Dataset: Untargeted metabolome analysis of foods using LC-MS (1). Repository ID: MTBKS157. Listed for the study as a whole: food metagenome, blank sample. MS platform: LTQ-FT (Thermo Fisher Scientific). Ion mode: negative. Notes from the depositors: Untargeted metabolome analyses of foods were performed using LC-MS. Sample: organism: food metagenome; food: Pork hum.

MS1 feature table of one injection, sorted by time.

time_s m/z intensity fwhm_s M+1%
3789 989.453 2.0e4 16 37
3789 560.325 2.0e4 25 -
3789 677.028 1.8e4 24 -
3789 613.825 1.3e4 12 -
3789 560.761 1.3e4 27 -
3789 615.797 1.3e4 24 -
3789 690.551 1.3e4 19 -
3789 483.075 1.3e4 24 -
3789 520.718 1.2e4 29 -
3789 739.375 1.2e4 12 -
3789 839.171 1.2e4 27 -
3792 964.837 2.9e4 27 -
3792 673.226 2.2e4 24 -
3792 675.756 1.8e4 24 -
3792 480.494 1.3e4 24 -
3792 1113.533 1.2e4 14 133
3792 846.080 1.2e4 27 -
3794 1455.665 2.3e4 25 77
3796 1310.567 4.2e4 22 -
3796 1312.565 1.3e4 22 -
3802 1145.540 2.2e4 31 -
3807 449.222 1.7e4 23 -
3807 909.486 1.6e4 18 47
3810 373.169 3.4e4 14 -
3812 391.180 2.4e4 33 -
3815 961.458 1.6e4 21 51
3817 925.481 4.6e4 23 56
3820 941.514 2.1e4 18 60
3822 1046.525 1.8e4 16 42
3822 739.375 1.4e4 15 37
3825 955.492 6.2e4 36 52
3825 1359.588 4.7e4 15 65
3825 991.465 4.7e4 18 48
3830 475.292 3.8e4 31 -
3830 374.172 2.3e4 27 -
3830 1031.505 1.2e4 17 56
3832 1169.552 2.3e4 19 73
3835 975.473 4.5e4 30 56
3835 1117.545 3.8e4 18 60
3835 1057.521 1.8e4 14 65
3835 1071.538 1.5e4 14 61
3837 609.269 1.6e4 25 31
3837 968.501 1.2e4 11 127
3839 998.005 4.1e4 13 17
3839 809.434 2.5e4 16 42
3841 1043.466 1.3e4 13 66
3843 1331.688 2.5e4 22 68
3843 941.478 1.3e4 23 -
3843 1087.571 1.3e4 20 -
3845 1056.540 4.0e4 20 53
3845 1266.583 4.0e4 13 118
3845 1069.524 2.1e4 20 -
3845 1091.540 1.8e4 18 127
3845 690.560 1.2e4 31 -
3848 1279.557 3.7e4 18 60
3848 1243.518 2.8e4 20 70
3848 1289.586 2.0e4 16 71
3848 1087.467 1.8e4 23 76
3848 1007.029 1.7e4 13 35
3848 1349.698 1.3e4 18 80
3848 613.844 1.3e4 27 -
3850 1025.495 4.9e4 23 49
3850 843.105 4.0e4 25 -
3850 562.076 3.9e4 25 -
3850 519.214 3.9e4 25 24
3850 614.743 3.9e4 25 -
3850 517.722 3.7e4 25 -
3850 750.210 3.7e4 25 -
3850 747.098 3.6e4 23 -
3850 1048.544 3.0e4 21 26
3850 675.754 2.9e4 25 -
3850 959.694 2.8e4 27 -
3850 748.651 2.8e4 25 -
3850 561.200 2.7e4 25 -
3850 560.327 2.2e4 25 -
3850 846.076 2.1e4 23 -
3850 610.574 2.0e4 25 -
3850 481.137 2.0e4 25 -
3850 839.177 1.9e4 25 -
3850 613.695 1.8e4 25 -
3850 200.909 1.5e4 16 -
3850 479.855 1.4e4 23 -
3850 483.722 1.4e4 25 -
3850 751.776 1.4e4 25 -
3850 559.457 1.4e4 23 -
3850 561.638 1.4e4 21 -
3850 1004.576 1.3e4 16 -
3850 615.794 1.3e4 25 -
3850 690.572 1.3e4 27 -
3850 1119.533 1.2e4 16 -
3850 480.496 1.2e4 25 -
3850 963.544 1.2e4 23 -
3853 964.835 4.3e4 25 -
3853 962.257 3.9e4 23 -
3853 1003.559 3.6e4 19 60
3853 200.708 3.2e4 16 -
3853 562.955 3.1e4 25 -
3853 967.427 3.1e4 27 -
3853 516.979 2.9e4 25 -
3853 677.024 2.9e4 25 -
